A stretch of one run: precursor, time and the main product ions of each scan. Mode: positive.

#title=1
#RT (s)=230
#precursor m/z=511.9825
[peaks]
80.0545   31.7%, 89.0592   100.0%
124.0811   24.6%, 130.0633   25.1%
133.0851   92.9%, 166.0874   23.9%
177.1126   55.6%, 180.1024   21.4%
210.1164   26.8%, 215.1269   58.0%
221.1349   35.4%, 265.1651   22.0%
303.1671   23.9%, 497.2143   40.7%

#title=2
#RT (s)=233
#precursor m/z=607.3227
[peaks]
124.0755   2.7%, 164.0702   1.3%
180.1015   35.8%, 181.1045   3.1%
216.1268   1.3%, 303.1694   23.5%
304.1721   4.4%, 317.1450   3.0%
419.2190   1.4%, 482.2225   3.1%
484.2373   2.3%, 604.3797   1.6%
605.2520   1.3%, 607.3292   100.0%

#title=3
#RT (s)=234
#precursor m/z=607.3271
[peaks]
124.0750   4.9%, 131.0692   1.2%
138.0922   1.4%, 164.0726   3.0%
180.1017   32.0%, 181.1041   2.5%
215.1311   1.6%, 216.1306   1.7%
301.1523   3.3%, 303.1699   23.0%
304.1764   4.9%, 482.2252   1.7%
604.3782   1.3%, 607.3293   100.0%

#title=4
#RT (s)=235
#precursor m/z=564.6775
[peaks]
89.0594   54.0%, 117.0935   14.1%
124.0812   29.1%, 133.0859   100.0%
134.0881   9.3%, 142.0900   9.0%
146.0915   16.4%, 155.1015   20.1%
175.0940   11.1%, 177.1139   42.6%
199.1239   13.8%, 221.1358   12.1%
243.1491   15.6%, 265.1606   15.6%

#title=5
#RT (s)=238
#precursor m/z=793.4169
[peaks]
257.1024   4.9%, 272.1275   100.0%
273.1313   21.5%, 397.2109   40.2%
398.2122   11.6%, 419.1905   4.5%

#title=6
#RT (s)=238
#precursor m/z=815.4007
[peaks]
180.1008   4.7%, 272.1277   10.2%
294.1116   6.5%, 419.1932   100.0%
420.1954   19.3%, 421.1931   4.4%
815.3951   3.5%

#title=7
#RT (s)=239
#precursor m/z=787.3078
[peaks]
166.0851   8.2%, 246.0736   7.1%
268.0939   5.8%, 272.1276   72.2%
273.1284   7.9%, 330.0954   22.8%
419.1898   7.1%, 482.1454   9.9%
661.2134   10.7%, 662.2228   100.0%
663.2258   37.4%, 664.2299   10.9%
785.2885   26.9%, 787.3017   17.9%

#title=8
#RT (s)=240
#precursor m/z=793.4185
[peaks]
272.1273   100.0%, 273.1303   16.2%
397.2106   22.0%, 398.2144   7.7%
419.1846   3.1%

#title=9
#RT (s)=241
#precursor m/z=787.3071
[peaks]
272.1286   11.0%, 330.0997   20.1%
344.1096   10.0%, 356.1091   6.6%
482.1417   6.5%, 662.2220   100.0%
663.1715   7.2%, 663.2260   47.2%
664.2303   9.4%, 768.3750   5.9%
783.4297   16.0%, 784.4404   16.0%
785.2953   21.9%, 787.3044   12.1%

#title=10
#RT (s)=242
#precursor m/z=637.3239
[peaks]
133.0839   9.7%, 164.0688   8.7%
180.1015   100.0%, 181.1053   8.6%
301.1556   7.8%, 303.1694   36.3%
304.1713   8.8%, 343.1644   13.7%
344.1701   11.8%, 347.1601   58.2%
348.1553   6.4%, 468.2451   8.1%
635.3119   9.0%, 637.3270   16.6%

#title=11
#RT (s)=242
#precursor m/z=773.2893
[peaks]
89.0630   6.4%, 133.0859   13.2%
165.0179   7.7%, 177.1136   6.5%
180.1043   11.6%, 215.1277   31.2%
257.1315   6.7%, 303.1691   8.2%
312.0911   7.6%, 330.0956   20.7%
646.1981   12.1%, 648.2076   100.0%
649.2079   24.5%, 770.4280   6.3%

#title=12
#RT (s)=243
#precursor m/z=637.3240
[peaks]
136.0740   8.7%, 164.0739   6.9%
180.1016   100.0%, 181.1051   20.6%
303.1699   68.1%, 304.1729   14.9%
311.1428   6.6%, 343.1669   34.9%
344.1716   12.4%, 347.1604   57.1%
348.1647   11.1%, 468.2434   15.2%
512.2344   8.7%, 637.3284   16.3%

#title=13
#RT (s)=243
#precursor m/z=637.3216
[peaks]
164.0706   7.0%, 180.1017   100.0%
181.1046   14.2%, 303.1712   61.9%
343.1666   23.3%, 344.1690   14.9%
347.1593   49.5%, 348.1665   15.9%
468.2461   12.6%, 469.2490   4.9%
510.2860   6.4%, 512.2422   7.2%
635.3276   10.7%, 637.3220   19.7%

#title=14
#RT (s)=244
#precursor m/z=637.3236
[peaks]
124.0745   5.9%, 164.0713   12.2%
180.1011   100.0%, 181.1024   11.9%
189.0901   5.2%, 283.1389   5.8%
303.1702   52.8%, 343.1653   38.1%
344.1725   20.9%, 347.1603   78.7%
348.1624   12.9%, 468.2435   12.4%
512.2391   10.3%, 637.3254   22.1%

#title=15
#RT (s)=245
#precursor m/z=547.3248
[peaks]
80.0533   7.1%, 89.0605   40.4%
124.0814   11.8%, 131.0693   8.7%
133.0852   38.7%, 146.0932   8.8%
177.1112   19.6%, 199.1270   7.1%
298.1645   7.3%, 299.1743   100.0%
300.1811   22.3%, 422.2429   9.3%
423.2491   16.0%, 545.3113   12.5%

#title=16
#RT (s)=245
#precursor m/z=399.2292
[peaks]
107.0505   34.9%, 121.0685   13.2%
168.1006   100.0%, 180.1001   19.5%
237.1650   12.0%, 272.1334   27.1%
274.1404   16.7%, 275.1705   16.0%
293.1407   18.2%, 293.1828   72.9%
294.1869   13.2%, 327.2219   12.3%
363.2532   14.8%, 397.2009   14.5%

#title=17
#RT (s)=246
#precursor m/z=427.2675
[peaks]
117.0906   16.7%, 133.0845   11.2%
169.0882   6.4%, 202.0947   6.6%
215.1327   14.8%, 220.1050   6.7%
222.0795   6.4%, 267.1439   7.4%
305.1329   13.7%, 365.1593   25.6%
368.1798   5.9%, 425.1786   48.6%
425.3201   8.7%, 427.2629   100.0%

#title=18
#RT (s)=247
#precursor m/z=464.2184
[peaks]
130.0627   10.5%, 166.0886   13.7%
167.0901   15.1%, 180.1035   12.6%
235.1195   11.1%, 236.1315   16.7%
253.1389   15.8%, 295.1413   100.0%
296.1444   29.8%, 297.1508   10.2%
335.1565   9.9%, 347.1638   11.0%
430.3459   9.5%, 461.2729   11.7%

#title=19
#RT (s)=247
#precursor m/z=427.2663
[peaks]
123.1141   10.3%, 136.0719   8.3%
137.0997   8.7%, 147.1223   10.7%
163.1116   10.0%, 283.1357   10.5%
313.1153   8.9%, 365.1535   16.2%
392.1818   7.9%, 425.0752   8.7%
425.1745   72.1%, 425.2311   10.0%
425.3113   8.1%, 427.2685   100.0%

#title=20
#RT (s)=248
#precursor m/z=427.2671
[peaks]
105.0683   6.6%, 116.0378   6.1%
171.0805   10.4%, 225.1691   6.4%
261.1476   8.2%, 344.1349   6.4%
365.1568   15.0%, 366.2098   6.9%
382.2096   6.9%, 390.2362   5.9%
406.1863   6.1%, 412.3276   8.1%
425.1762   50.1%, 427.2682   100.0%

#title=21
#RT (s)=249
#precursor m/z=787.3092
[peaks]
165.0197   9.2%, 174.0927   7.9%
180.1024   11.4%, 291.1584   8.1%
301.1617   8.1%, 303.1674   7.8%
304.1195   7.0%, 330.0965   32.0%
660.2014   16.3%, 662.2235   100.0%
663.2264   36.7%, 664.2243   16.6%
785.2932   8.9%, 787.3104   18.5%

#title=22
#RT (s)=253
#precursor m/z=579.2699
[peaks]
151.0356   26.9%, 166.0873   20.3%
180.1006   17.2%, 271.0924   26.3%
289.1021   24.0%, 291.1700   25.5%
298.1110   10.6%, 303.1703   11.4%
436.1795   23.6%, 454.1360   11.0%
454.1887   100.0%, 455.1918   39.1%
456.1970   12.0%, 577.3359   20.1%

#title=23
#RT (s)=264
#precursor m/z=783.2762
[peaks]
180.0998   10.9%, 220.0982   10.0%
303.1082   13.4%, 328.0794   30.2%
329.0842   24.0%, 330.0946   100.0%
331.0984   12.5%, 358.0945   11.5%
453.1654   11.8%, 660.2082   46.2%
661.2170   17.9%, 687.4263   10.9%
781.4413   9.6%, 783.2755   76.0%

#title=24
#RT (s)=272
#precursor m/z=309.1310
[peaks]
117.0916   8.1%, 121.0267   9.1%
130.0703   9.8%, 133.0805   12.1%
162.9709   8.5%, 170.1278   9.4%
197.0816   12.7%, 199.1226   9.1%
238.1813   12.4%, 247.2046   8.8%
259.1401   9.8%, 264.0270   11.4%
305.1009   9.8%, 309.1269   100.0%

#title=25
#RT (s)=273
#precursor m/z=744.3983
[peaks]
124.0746   21.8%, 180.1013   100.0%
181.1026   14.7%, 194.1132   16.9%
303.1700   75.5%, 304.1718   20.1%
329.1492   50.9%, 330.1573   53.9%
331.1615   12.6%, 442.2332   17.5%
454.2312   78.6%, 455.2287   28.2%
457.2344   13.9%, 744.4016   20.3%

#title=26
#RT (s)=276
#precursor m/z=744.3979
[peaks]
124.0750   17.8%, 166.0824   8.4%
180.1009   100.0%, 303.1682   38.2%
304.1751   17.5%, 328.1742   14.1%
329.1491   49.4%, 330.1581   33.7%
383.1660   10.7%, 453.2476   17.8%
454.2362   50.0%, 455.2387   21.0%
456.2473   21.3%, 619.3177   18.3%

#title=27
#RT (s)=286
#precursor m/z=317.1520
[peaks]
117.0770   8.5%, 120.0961   6.6%
124.0759   7.4%, 180.1004   100.0%
181.1010   16.7%, 222.0394   8.9%
223.1721   8.3%, 240.0478   12.6%
242.0665   21.6%, 257.2233   11.8%
258.0646   11.7%, 301.2020   7.8%
303.1655   11.3%, 317.1552   7.0%

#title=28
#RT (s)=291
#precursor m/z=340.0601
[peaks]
166.9707   6.4%, 171.1374   97.9%
172.1395   17.0%, 250.0459   71.2%
251.0496   8.6%, 252.0427   4.5%
269.0396   3.5%, 321.2253   5.8%
340.0594   100.0%

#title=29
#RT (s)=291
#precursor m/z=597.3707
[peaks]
180.1012   100.0%, 181.1025   10.1%
303.1703   16.1%, 304.1747   4.0%
305.1839   28.0%, 306.1853   5.6%
595.3516   4.1%, 597.3630   9.5%

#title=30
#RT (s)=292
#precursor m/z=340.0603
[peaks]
166.9715   5.0%, 171.1380   20.3%
172.1387   1.9%, 206.9906   3.4%
250.0462   43.4%, 251.0475   5.6%
252.0424   2.3%, 269.0413   2.2%
321.2229   2.3%, 340.0590   100.0%

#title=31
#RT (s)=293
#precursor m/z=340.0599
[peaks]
166.9704   3.9%, 171.1391   3.6%
206.9899   2.8%, 250.0456   40.1%
251.0505   5.7%, 269.0350   1.7%
321.2269   1.7%, 340.0597   100.0%

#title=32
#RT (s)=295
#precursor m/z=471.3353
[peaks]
133.0855   3.8%, 171.1372   100.0%
172.1404   11.0%, 453.3052   13.5%
454.3090   4.3%

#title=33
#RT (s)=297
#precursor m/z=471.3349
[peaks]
89.0599   4.3%, 171.1373   100.0%
172.1406   9.1%, 453.3055   17.3%
454.3088   4.9%

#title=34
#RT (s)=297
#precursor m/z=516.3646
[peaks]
89.0597   3.9%, 133.0854   4.5%
171.1374   100.0%, 172.1408   11.2%
497.3319   16.3%, 498.3353   4.2%
514.3582   20.8%

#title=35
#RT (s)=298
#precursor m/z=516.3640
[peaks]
89.0599   4.2%, 133.0848   4.3%
171.1375   100.0%, 172.1409   10.6%
497.3321   17.1%, 498.3353   4.3%
514.3577   21.3%

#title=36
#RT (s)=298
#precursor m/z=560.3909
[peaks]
89.0596   5.6%, 133.0852   4.9%
171.1375   100.0%, 172.1409   11.6%
541.3579   17.9%, 542.3622   4.9%
558.3856   36.2%

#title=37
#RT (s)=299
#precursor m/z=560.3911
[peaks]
89.0597   5.0%, 133.0855   5.3%
171.1373   100.0%, 172.1409   10.7%
541.3580   17.1%, 542.3617   4.2%
558.3843   33.9%

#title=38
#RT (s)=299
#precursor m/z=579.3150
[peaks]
89.0584   1.8%, 149.0257   1.7%
171.1375   15.0%, 305.1695   2.8%
312.1707   4.8%, 341.1139   1.7%
349.1760   2.1%, 401.2872   2.8%
443.0998   1.7%, 482.5872   1.8%
483.2948   3.3%, 577.3214   53.8%
579.3144   100.0%

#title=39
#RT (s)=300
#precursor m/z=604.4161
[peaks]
89.0596   6.0%, 133.0853   6.2%
171.1374   100.0%, 172.1409   12.3%
585.3847   14.9%, 586.3870   4.6%
602.4109   48.6%, 604.4167   3.6%

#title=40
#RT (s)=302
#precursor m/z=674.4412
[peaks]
89.0600   8.0%, 133.0856   7.6%
171.1372   100.0%, 172.1405   10.0%
177.1118   4.5%, 674.4404   3.7%

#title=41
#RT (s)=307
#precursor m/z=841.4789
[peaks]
145.0476   7.5%, 171.1382   20.1%
189.1654   7.0%, 207.1157   6.5%
281.1792   5.7%, 283.1926   5.0%
392.9696   4.9%, 534.2968   7.2%
836.8775   5.0%, 837.2499   5.0%
837.5204   8.8%, 838.5217   9.7%
839.5097   10.4%, 841.4777   100.0%

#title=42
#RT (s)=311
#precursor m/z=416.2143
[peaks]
91.0551   3.4%, 95.0857   3.7%
119.0853   100.0%, 120.0880   19.8%
133.0641   4.9%, 135.0786   13.1%

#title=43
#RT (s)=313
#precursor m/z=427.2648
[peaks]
145.1018   3.8%, 155.0138   4.9%
254.2449   5.6%, 285.2414   100.0%
286.2449   24.4%, 365.1971   8.9%
408.2510   19.3%, 409.2542   7.4%
427.2682   4.8%

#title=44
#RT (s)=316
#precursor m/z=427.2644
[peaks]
155.0086   3.5%, 254.2470   7.8%
285.2425   100.0%, 286.2450   14.8%
365.2070   7.5%, 408.2532   14.6%
409.2530   5.6%, 427.2649   7.4%

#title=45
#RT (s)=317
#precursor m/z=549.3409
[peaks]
124.0751   13.4%, 136.1114   21.2%
164.0694   10.1%, 180.1009   100.0%
181.1065   9.6%, 257.1630   10.8%
259.1793   65.2%, 260.1813   8.6%
299.1738   15.2%, 300.1824   18.0%
303.1707   69.3%, 304.1732   19.0%
305.1838   7.6%, 424.2569   16.6%

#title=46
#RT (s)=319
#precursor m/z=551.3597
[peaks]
124.0752   28.4%, 136.1117   36.7%
180.1010   100.0%, 181.1036   8.3%
259.1794   74.3%, 260.1798   11.9%
299.1706   11.5%, 300.1812   7.1%
303.1693   60.2%, 304.1725   27.2%
305.1886   21.0%, 424.2577   8.9%
425.2557   7.5%, 426.2752   11.4%

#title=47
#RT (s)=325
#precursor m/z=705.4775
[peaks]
161.1305   4.4%, 215.1755   6.7%
221.1520   5.2%, 235.1676   4.4%
247.1679   5.0%, 337.2531   8.1%
339.2691   4.1%, 355.2634   17.3%
356.2650   4.4%, 357.2778   100.0%
358.2825   28.5%, 373.2713   11.5%
374.2786   5.6%, 375.2910   6.5%

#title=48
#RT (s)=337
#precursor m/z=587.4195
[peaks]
89.0598   4.8%, 133.0857   5.0%
199.1686   100.0%, 200.1720   12.9%
569.3892   21.3%, 570.3917   5.4%
587.4193   16.3%

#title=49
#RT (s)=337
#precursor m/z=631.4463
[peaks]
89.0599   4.2%, 133.0847   5.5%
199.1688   100.0%, 200.1719   12.5%
613.4168   11.7%, 614.4208   3.7%
631.4470   15.6%

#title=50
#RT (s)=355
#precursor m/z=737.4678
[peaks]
89.0599   5.1%, 297.1474   3.7%
359.1548   3.2%, 451.2184   3.1%
548.8162   4.0%, 615.3502   3.2%
731.4353   3.2%, 733.4625   15.1%
733.5170   4.0%, 734.4066   3.5%
734.4739   19.2%, 735.4354   8.9%
735.4846   25.0%, 737.4656   100.0%

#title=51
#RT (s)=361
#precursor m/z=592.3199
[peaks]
124.0750   4.1%, 180.1016   35.6%
181.1041   4.9%, 273.1611   9.0%
299.1387   11.9%, 300.1424   3.6%
301.1540   100.0%, 302.1569   22.1%
303.1687   23.5%, 304.1729   7.5%
466.2324   13.3%, 467.2373   3.4%
577.1350   4.6%, 592.3247   4.2%

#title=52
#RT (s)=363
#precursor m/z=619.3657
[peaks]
245.9371   23.3%, 247.9316   22.9%
269.9355   19.1%, 287.9493   19.9%
290.9279   21.9%, 311.9444   16.8%
331.9535   22.0%, 351.9567   17.3%
393.9698   26.5%, 475.9944   26.2%
477.9898   22.5%, 540.0052   72.7%
558.0153   31.2%, 619.3649   100.0%

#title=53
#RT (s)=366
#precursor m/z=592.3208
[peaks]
180.1012   24.5%, 273.1592   5.1%
299.1380   3.2%, 301.1540   100.0%
302.1570   15.3%, 303.1700   23.9%
304.1724   5.5%, 305.1826   4.1%
466.2344   8.7%, 592.3229   5.4%

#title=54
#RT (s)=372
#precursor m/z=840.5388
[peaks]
89.0603   1.6%, 133.0852   1.4%
227.2006   2.7%, 228.2032   2.4%
639.3588   2.3%, 836.5800   1.9%
837.5036   5.6%, 838.0043   4.3%
838.5077   3.0%, 839.0120   1.2%
840.5391   100.0%

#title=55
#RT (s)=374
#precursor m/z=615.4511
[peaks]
89.0596   5.6%, 133.0855   6.6%
177.1119   3.9%, 227.2000   100.0%
228.2036   14.2%, 597.4210   11.3%
598.4266   3.4%, 615.4514   9.2%

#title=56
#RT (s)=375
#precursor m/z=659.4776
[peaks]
89.0598   5.3%, 133.0850   5.8%
177.1112   3.1%, 227.2001   100.0%
228.2035   14.6%, 641.4465   9.0%
659.4780   14.2%

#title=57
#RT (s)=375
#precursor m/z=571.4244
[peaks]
89.0598   3.9%, 133.0854   4.7%
227.2000   100.0%, 228.2033   14.6%
553.3945   12.4%, 554.3985   4.5%
571.4245   8.0%

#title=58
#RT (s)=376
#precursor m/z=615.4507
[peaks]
89.0598   4.6%, 133.0849   5.5%
227.1998   100.0%, 228.2032   16.1%
597.4208   16.2%, 598.4240   5.5%
615.4507   17.1%

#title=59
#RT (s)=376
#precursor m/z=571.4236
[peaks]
89.0598   3.5%, 133.0854   4.4%
227.1999   100.0%, 228.2030   16.4%
553.3954   15.4%, 554.3986   5.3%
571.4248   9.7%

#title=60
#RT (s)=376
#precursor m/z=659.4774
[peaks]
89.0600   6.1%, 133.0855   6.3%
227.1998   100.0%, 228.2034   19.4%
597.4201   3.4%, 641.4460   7.5%
642.4500   3.0%, 659.4774   12.5%

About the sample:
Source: Homo sapiens
Mass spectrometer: maXis impact HD
Preparation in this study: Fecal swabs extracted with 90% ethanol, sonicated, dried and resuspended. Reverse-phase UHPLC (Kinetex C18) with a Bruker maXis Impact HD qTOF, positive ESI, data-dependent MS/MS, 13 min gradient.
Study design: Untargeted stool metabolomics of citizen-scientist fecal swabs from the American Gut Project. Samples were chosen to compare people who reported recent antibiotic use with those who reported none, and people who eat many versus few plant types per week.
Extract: 90% ethanol-water
Method: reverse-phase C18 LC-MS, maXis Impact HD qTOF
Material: stool (fecal swab)
Dataset: American Gut Phase 1 - Metabolomics
Tags: human, stool, fecal, metabolome
